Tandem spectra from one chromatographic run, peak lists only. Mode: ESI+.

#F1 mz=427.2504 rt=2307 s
MAIN PEAKS: 269.2521	261.0888	247.1080	329.1572	178.9550	409.4814	315.2879	194.9734	263.0870	345.2460.

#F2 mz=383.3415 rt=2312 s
MAIN PEAKS: 365.4152	323.3086	366.3561	347.4054. OTHER PEAKS: 299.3040	211.1511	153.0448	151.1352	271.1123	249.2101.

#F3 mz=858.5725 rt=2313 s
MAIN PEAKS: 673.7820	771.6904	183.9974	840.5912	659.8803	798.5366	534.2635	827.2135	537.2766	841.5005.

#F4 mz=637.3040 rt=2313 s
MAIN PEAKS: 581.2425	525.1804	393.0865. OTHER PEAKS: 337.0236	637.3044	469.1154	147.1171	239.0453	295.1072	449.1513.

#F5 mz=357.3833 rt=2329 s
MAIN PEAKS: 339.3439	128.9539	312.3270	325.8748	255.9163	300.8301	176.9610	329.1240	287.7862.

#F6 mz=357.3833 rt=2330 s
MAIN PEAKS: 312.3055	339.3100	340.4012. OTHER PEAKS: 299.2664	349.3727	301.1812	235.1617	225.0461	269.1177	311.3104.

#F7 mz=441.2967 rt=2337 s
MAIN PEAKS: 315.2023	423.3190. OTHER PEAKS: 381.3920	316.2368	424.3528	405.4650	283.3293	380.7335	203.1279	409.3532.

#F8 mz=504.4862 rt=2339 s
MAIN PEAKS: 487.4167	486.5922. OTHER PEAKS: 390.2142	445.4016	495.9818	488.5790	219.1874	460.4448	334.3833	446.3582.

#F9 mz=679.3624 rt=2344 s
MAIN PEAKS: 661.5291	662.5240	621.9471	594.2844	431.2514	359.2656. OTHER PEAKS: 671.1121	603.5574	541.5967	635.3533.

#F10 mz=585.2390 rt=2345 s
MAIN PEAKS: 568.2662	211.1333	567.6320	340.0576. OTHER PEAKS: 566.5341	445.4645	473.5735	525.4644	549.1071	542.1522.

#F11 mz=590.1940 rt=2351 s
MAIN PEAKS: 572.6971	571.5643	573.4794	394.1859	517.6033	505.1759	531.4255	554.2582	425.3856	555.5240.

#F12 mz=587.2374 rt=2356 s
MAIN PEAKS: 570.1077. OTHER PEAKS: 211.1521	341.9851	568.6476	567.7780	212.0876	437.8712	340.9715	213.1759	502.1004.

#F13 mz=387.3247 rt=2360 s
MAIN PEAKS: 201.0528. OTHER PEAKS: 369.3663	173.0117	202.1567	219.0903	331.2167	370.3649	203.2299	267.0718	317.2852.

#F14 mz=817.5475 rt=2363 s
MAIN PEAKS: 688.4548	632.5098	744.4384	800.4639	799.4124	576.3684	505.3375	470.3732. OTHER PEAKS: 645.6134	184.0689.

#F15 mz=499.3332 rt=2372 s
MAIN PEAKS: 443.2704. OTHER PEAKS: 499.3329	387.2079.

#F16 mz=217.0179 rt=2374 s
MAIN PEAKS: 199.1242	173.2056	155.1396	157.1212. OTHER PEAKS: 95.0209	175.1820	159.0835	101.0141	189.2177	157.9202.

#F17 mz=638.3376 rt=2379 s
MAIN PEAKS: 582.2450	526.1826. OTHER PEAKS: 581.2402	393.0860	525.1801	394.0919	337.0225	191.1306	242.9275	99.9985.

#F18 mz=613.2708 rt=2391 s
MAIN PEAKS: 595.4738	553.3914	449.1829	357.1966	555.4728	604.1491	528.3304	385.2592	355.3132	539.3462.

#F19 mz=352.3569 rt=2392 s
MAIN PEAKS: 334.3871	294.2828	254.3061	267.0408	282.3194	156.1194	296.3545	244.2843	191.1146	268.2612.

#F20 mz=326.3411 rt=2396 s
MAIN PEAKS: 251.0005	270.3334	267.1853	183.1362	241.1606	228.2529	98.0686	198.1983	254.2899	284.7096.

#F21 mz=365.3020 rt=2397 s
MAIN PEAKS: 347.3360	348.3201. OTHER PEAKS: 253.2793	281.2408	307.3210	212.2711	179.1762	121.1381	259.2554	221.2302.

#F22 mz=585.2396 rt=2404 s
MAIN PEAKS: 568.1473	211.2667	340.0598. OTHER PEAKS: 567.0056	472.5212	445.5168	549.9547	565.9637	527.5223	576.6395.

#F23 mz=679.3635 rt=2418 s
MAIN PEAKS: 661.5176	662.3569	594.4957	623.5093	184.0416	620.7430	507.4552	604.5849	561.1970	619.7070.

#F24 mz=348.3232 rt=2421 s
MAIN PEAKS: 330.3187	331.1836	207.1251	292.2685	302.3338	285.0844	238.2169	306.9328. OTHER PEAKS: 312.2356	313.0809.

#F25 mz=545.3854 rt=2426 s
MAIN PEAKS: 527.5318	500.5261	528.4402	509.2475	487.5061	485.5034	503.2957	510.4238	489.4097	460.1804.

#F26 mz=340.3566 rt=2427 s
MAIN PEAKS: 268.2024	286.2408	284.2564	267.2657	340.3531. OTHER PEAKS: 250.1978	285.2972	97.1009	266.2846	108.9798.

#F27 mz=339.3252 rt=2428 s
MAIN PEAKS: 339.3228	285.2786	95.0852	109.1010	267.2681	97.1009	123.1167	111.1166	137.1324. OTHER PEAKS: 249.2577.

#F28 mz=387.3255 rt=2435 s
MAIN PEAKS: 201.0970	369.2773. OTHER PEAKS: 173.1383	219.2065	243.1435	217.1791	135.1069	202.0542	327.2941	191.0986.

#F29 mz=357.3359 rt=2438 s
MAIN PEAKS: 339.3098	285.1635	340.2171	245.2197	297.2815. OTHER PEAKS: 273.2039	283.2930	171.1594	175.0760	301.3539.

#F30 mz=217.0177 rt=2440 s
MAIN PEAKS: 155.1300	199.1064	157.0779	173.0343	161.0582	142.9426	147.0435	141.1184. OTHER PEAKS: 157.9443	126.0442.

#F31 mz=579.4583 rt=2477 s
MAIN PEAKS: 561.5152	519.3431	523.4217	562.4927	521.5595	457.2763	543.5041. OTHER PEAKS: 507.2173	497.5623	401.3262.

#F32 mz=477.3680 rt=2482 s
MAIN PEAKS: 459.4489	460.2851. OTHER PEAKS: 419.4411	421.4580	431.3806	441.3894	377.3240	391.2739	458.6610	357.3491.

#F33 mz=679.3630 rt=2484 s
MAIN PEAKS: 661.7161	662.6577	623.5525	621.5505	314.3575	660.6496	566.6218	619.5928	559.6121	275.1521.

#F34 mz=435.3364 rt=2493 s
MAIN PEAKS: 417.4226	141.0555	377.3401	127.0448	277.2063	128.1476	142.0875	276.1562	418.3366	85.0993.

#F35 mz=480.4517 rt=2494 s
MAIN PEAKS: 123.1173	174.1488	128.9536	462.4707	406.4056	289.7220	323.0626	234.9092	103.9523	192.9157.

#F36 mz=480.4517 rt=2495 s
MAIN PEAKS: 462.4282	463.4726	435.4791	434.4366. OTHER PEAKS: 472.3143	445.4239	422.3138	444.4926	420.3081	399.3893.

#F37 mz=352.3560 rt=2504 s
MAIN PEAKS: 335.4081	334.3095	317.3813	142.1411	282.3504	212.1545	240.2805	254.3187. OTHER PEAKS: 225.9527	170.1752.

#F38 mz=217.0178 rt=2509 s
MAIN PEAKS: 157.0427	199.1632	173.1566	155.0912	135.0890	129.9321. OTHER PEAKS: 115.1178	158.0795	200.2078	106.9615.

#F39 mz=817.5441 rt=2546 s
MAIN PEAKS: 184.0731	463.2210	461.2020. OTHER PEAKS: 195.0039	219.1753	130.9469	328.8334	683.4694	505.3199	445.8391.

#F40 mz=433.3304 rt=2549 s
MAIN PEAKS: 289.0295	275.0748	141.0240	127.0206	85.0219	307.2030	293.1106	99.0149. OTHER PEAKS: 148.9653	321.0322.

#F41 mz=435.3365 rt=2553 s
MAIN PEAKS: 417.4427	291.2010	126.9975	277.1803	276.2255	377.3922	142.1517	290.1870	141.1344	418.5010.

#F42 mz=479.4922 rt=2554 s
MAIN PEAKS: 140.0164	434.3538	461.3851	405.3886. OTHER PEAKS: 462.4818	433.3899	141.0869	443.4436	419.4485	447.4301.

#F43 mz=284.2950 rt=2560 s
MAIN PEAKS: 267.2115	249.2729. OTHER PEAKS: 266.1895	248.2760	164.1310	193.1711	136.1361	228.1813	247.1712	112.1123.

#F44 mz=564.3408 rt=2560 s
MAIN PEAKS: 219.1741	260.1642	346.1756.

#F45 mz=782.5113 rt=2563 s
MAIN PEAKS: 219.1742	260.1643	346.1758	184.0732	303.1701	146.9817. OTHER PEAKS: 599.4999	577.5181	723.4921	203.1449.

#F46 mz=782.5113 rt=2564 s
MAIN PEAKS: 564.3755	723.5374	346.1345	260.2043	764.6984. OTHER PEAKS: 599.6518	303.2497	219.1702	184.0400	563.1456.

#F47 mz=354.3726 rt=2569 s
MAIN PEAKS: 103.0623	175.1060	336.3835	337.3682	312.3853. OTHER PEAKS: 318.3402	319.3373	294.3634	191.1922	267.0041.

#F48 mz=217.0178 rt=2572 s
MAIN PEAKS: 173.1260	155.0633	157.0964	199.1244	175.1436. OTHER PEAKS: 161.0056	121.1052	133.1587	111.1080	176.8777.

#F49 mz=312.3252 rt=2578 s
MAIN PEAKS: 294.2660	95.0518	239.0948	276.2636	240.3047	172.0278	109.0520	252.2367	267.1996	255.1298.

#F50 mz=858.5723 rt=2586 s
MAIN PEAKS: 184.0731	283.0188	576.5059. OTHER PEAKS: 262.2521	771.4818	187.7845	279.9865	677.9723	385.1169	336.4081.

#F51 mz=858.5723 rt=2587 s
MAIN PEAKS: 282.9541	771.5886	673.6724	598.6597	516.5835	576.7957	534.5949	799.7211	183.9705	284.0453.

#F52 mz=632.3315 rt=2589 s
MAIN PEAKS: 614.6334	613.6094	576.3489	572.6010	562.2720	440.5369	574.5289	547.6901	623.3215	571.5941.

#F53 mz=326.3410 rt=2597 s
MAIN PEAKS: 251.0107	308.1986	309.2133	267.2758. OTHER PEAKS: 284.2422	241.1752	211.1272	290.3392	253.0815	195.0657.

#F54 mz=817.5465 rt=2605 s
MAIN PEAKS: 461.2050	184.0730	463.2192	481.2303	479.2164	124.9374. OTHER PEAKS: 467.0570	342.4075	393.2141	490.0871.

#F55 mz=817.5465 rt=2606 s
MAIN PEAKS: 817.5395	461.2051	463.2922	632.2676	799.6066	576.3599. OTHER PEAKS: 645.6639	800.6429	632.8719	219.1333.

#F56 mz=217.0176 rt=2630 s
MAIN PEAKS: 156.9517	173.1107	199.1678	155.0568. OTHER PEAKS: 134.9864	147.1678	129.0851	200.0651	127.0938	115.0953.

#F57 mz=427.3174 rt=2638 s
MAIN PEAKS: 269.2011	409.4554	217.0531	287.2040	185.0768	315.3016	408.7140	129.0657	367.1870. OTHER PEAKS: 371.2852.

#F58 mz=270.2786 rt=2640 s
MAIN PEAKS: 252.0852	210.2250	235.2969	228.2185. OTHER PEAKS: 211.1970	207.0885	195.0269	149.0200	188.0711	128.0362.

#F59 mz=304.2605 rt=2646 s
MAIN PEAKS: 304.2611. OTHER PEAKS: 164.9206.

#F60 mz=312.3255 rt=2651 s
MAIN PEAKS: 294.2617	295.2742	254.2332	213.8336	227.0316	267.9893	209.1520	276.2008	270.1262	228.1848.

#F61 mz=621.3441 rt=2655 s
MAIN PEAKS: 621.3484	415.1796. OTHER PEAKS: 225.0676	239.0833	229.0988	509.1854	337.1927	271.2058	279.1144	433.1544.

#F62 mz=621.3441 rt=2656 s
MAIN PEAKS: 565.2596	415.1947	621.3418	509.1987	239.0000	271.1208	224.9830	335.2340. OTHER PEAKS: 337.2431	229.0885.

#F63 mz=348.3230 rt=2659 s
MAIN PEAKS: 330.3666	331.2501	147.1932	289.0568. OTHER PEAKS: 306.2233	210.2665	220.1975	273.1761	151.0814	271.2542.

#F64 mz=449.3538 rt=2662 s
MAIN PEAKS: 309.2376	308.2681	431.3972	141.0367	291.1863	142.1387	290.1136	307.2494	329.2865	86.1136.

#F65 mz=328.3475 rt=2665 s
MAIN PEAKS: 253.0377	251.1010	311.2882	243.0230	299.3227	292.9256	298.2863	253.9288	258.2458	137.0939.

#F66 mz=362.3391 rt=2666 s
MAIN PEAKS: 345.3550	307.2880	250.2018	177.1683	275.1700	290.1922	303.1501	317.3854	277.8509	84.8776.

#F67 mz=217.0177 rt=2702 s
MAIN PEAKS: 199.1261	173.1188	155.1532	157.1557	175.1689. OTHER PEAKS: 110.9905	121.0671	147.1051	107.0763	189.2056.

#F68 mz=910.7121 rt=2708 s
MAIN PEAKS: 823.6266	791.5638	650.5175	648.6310	649.5898	283.1068	875.8703	604.1470	849.8078	794.8219.

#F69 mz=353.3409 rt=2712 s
MAIN PEAKS: 353.3381	299.2941. OTHER PEAKS: 95.0852	109.1010	97.1009	281.2838	123.1166	111.1166	137.1326	135.1169.

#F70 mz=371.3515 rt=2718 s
MAIN PEAKS: 353.3381	355.1566	259.1593	329.0879. OTHER PEAKS: 227.1713	245.2498	354.2186	129.0452	147.0200	311.3491.

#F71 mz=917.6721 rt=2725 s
MAIN PEAKS: 470.3969	471.4164	469.4210. OTHER PEAKS: 831.9194	832.6686	830.6789.

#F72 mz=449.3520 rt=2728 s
MAIN PEAKS: 141.0592	290.1816	142.0575	291.1680	309.2003	308.2167	85.0617	289.0662	99.0494	143.0871.

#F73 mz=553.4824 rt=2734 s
MAIN PEAKS: 481.4553	535.5106. OTHER PEAKS: 463.4308	409.4048	427.3879	536.5187	471.4113.

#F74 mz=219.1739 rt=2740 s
MAIN PEAKS: 203.1773	149.1682	201.1807	161.0313. OTHER PEAKS: 132.0390	123.1098	191.1059	145.0432	121.1420	177.1684.

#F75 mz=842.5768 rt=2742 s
MAIN PEAKS: 657.6438	783.6603	824.6246	741.5031	757.4957	767.5988	807.5256	782.7427	634.8481. OTHER PEAKS: 510.3633.

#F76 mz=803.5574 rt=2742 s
MAIN PEAKS: 219.1741	220.1775	184.0732	221.1810. OTHER PEAKS: 185.0752	721.1842	251.2381	230.0569	224.9532	459.0176.

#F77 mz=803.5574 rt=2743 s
MAIN PEAKS: 219.1535	220.1376	786.5885	221.1082. OTHER PEAKS: 785.9208	730.2983	203.0762	785.0287	204.0571	561.1310.

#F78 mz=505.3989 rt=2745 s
MAIN PEAKS: 487.4356	488.4167	463.3919	445.6746	496.0622. OTHER PEAKS: 461.3537	265.1500	496.9701	470.3768	473.4368.

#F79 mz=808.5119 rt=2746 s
MAIN PEAKS: 808.5140	370.1738	589.3444	371.1768	152.0069	588.3411. OTHER PEAKS: 219.1745	241.1566	590.3474	220.1779.

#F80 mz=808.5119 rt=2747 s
MAIN PEAKS: 589.4112	370.1995	588.4125	371.1827	590.3926. OTHER PEAKS: 241.0950	242.1072	372.1809	219.1473.

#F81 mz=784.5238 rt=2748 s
MAIN PEAKS: 184.0731	219.1741	220.1776. OTHER PEAKS: 261.1673	260.1648	347.1788	203.1423	146.9817	346.1750	163.1107.

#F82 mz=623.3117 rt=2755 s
MAIN PEAKS: 606.2426	267.2277	321.9957	567.4063. OTHER PEAKS: 605.0294	511.3879	249.2794	563.4140	565.4729	566.3919.

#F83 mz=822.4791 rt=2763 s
MAIN PEAKS: 604.3480	623.6158	483.3181	766.5511	386.2103	804.4144	763.5903. OTHER PEAKS: 460.3119	518.3769	637.5970.

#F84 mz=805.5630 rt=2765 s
MAIN PEAKS: 588.4510	370.2133. OTHER PEAKS: 241.1380	219.1925	220.1209	221.1360.

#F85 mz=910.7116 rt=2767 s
MAIN PEAKS: 474.1669	692.3674	806.5950	649.4737	650.6407	791.8004	283.0184	284.0195	850.7197	604.4304.

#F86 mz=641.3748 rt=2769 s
MAIN PEAKS: 517.5276	623.6270	624.5567	581.3078	195.0524	585.4169	583.4243. OTHER PEAKS: 469.4637	382.2453	479.5334.

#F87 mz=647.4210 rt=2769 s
MAIN PEAKS: 591.3589	647.4217	535.2968. OTHER PEAKS: 479.2340.

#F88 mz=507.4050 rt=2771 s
MAIN PEAKS: 489.4746	109.1008	490.4494. OTHER PEAKS: 472.4465	346.8670	184.8324	201.0281	431.9677	451.9097	111.9129.

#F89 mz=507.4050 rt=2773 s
MAIN PEAKS: 489.4520	490.5406. OTHER PEAKS: 449.4661	433.2698	448.3568	447.4431	363.2095	471.4218	243.0719	252.9653.

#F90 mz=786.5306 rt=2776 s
MAIN PEAKS: 183.9869	601.6303	768.6780	701.6359. OTHER PEAKS: 726.5669	743.3582	727.4492	725.7090	769.6827	645.5959.

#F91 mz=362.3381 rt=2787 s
MAIN PEAKS: 362.3401. OTHER PEAKS: 294.1472	264.2682	216.0967	211.8262	173.0747.

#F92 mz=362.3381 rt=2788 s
MAIN PEAKS: 344.2318	306.9323	345.4248	250.1580	303.2464	302.1979	290.1519	193.0424	252.0335	320.3663.

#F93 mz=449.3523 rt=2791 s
MAIN PEAKS: 291.1577	290.1943	141.0932	142.0752	289.2042	85.0479	309.2229	308.2163	99.0505	143.1399.

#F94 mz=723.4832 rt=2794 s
MAIN PEAKS: 540.4742	664.4662. OTHER PEAKS: 146.9816	360.2607	359.2588	184.0742	647.4194	500.4828	365.2645	518.4935.

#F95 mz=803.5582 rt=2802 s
MAIN PEAKS: 219.1298	220.0901	786.6022	221.0360	785.9547. OTHER PEAKS: 204.0860	730.5317	203.1600	184.0554	784.9016.

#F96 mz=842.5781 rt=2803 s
MAIN PEAKS: 768.6735	824.5307	741.4870	657.7966	184.0431	784.5351	757.9355	767.8341	463.3255	782.7380.

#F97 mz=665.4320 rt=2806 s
MAIN PEAKS: 647.5038	609.4214. OTHER PEAKS: 591.4361	553.3136	541.5762	648.4526.

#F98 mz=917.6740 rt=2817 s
MAIN PEAKS: 470.3290	469.3326	471.3320. OTHER PEAKS: 286.9772	819.5834	917.6676	900.5576	832.6517.

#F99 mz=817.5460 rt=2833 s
MAIN PEAKS: 219.1743	198.9744. OTHER PEAKS: 184.0732	163.1117	537.2574	216.9843	515.2758	463.2233	743.4579	513.2611.

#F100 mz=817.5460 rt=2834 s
MAIN PEAKS: 219.0820	744.5255	688.4781	576.1641. OTHER PEAKS: 198.8786	632.5692	743.5004	526.3428	537.3692	631.9276.

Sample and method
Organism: Homo sapiens
Acquired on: LTQ Orbitrap Velos
Preparation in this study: MPLEx chloroform/methanol extraction; lipid (organic) phase dried and analysed by LC-MS/MS in positive mode on an LTQ Orbitrap Velos.
Method: lipidomics, positive mode
Time: 18 hours
Treatment: MERS-CoV delta4b mutant infection
Material: Calu-3 2B4 cells
Title: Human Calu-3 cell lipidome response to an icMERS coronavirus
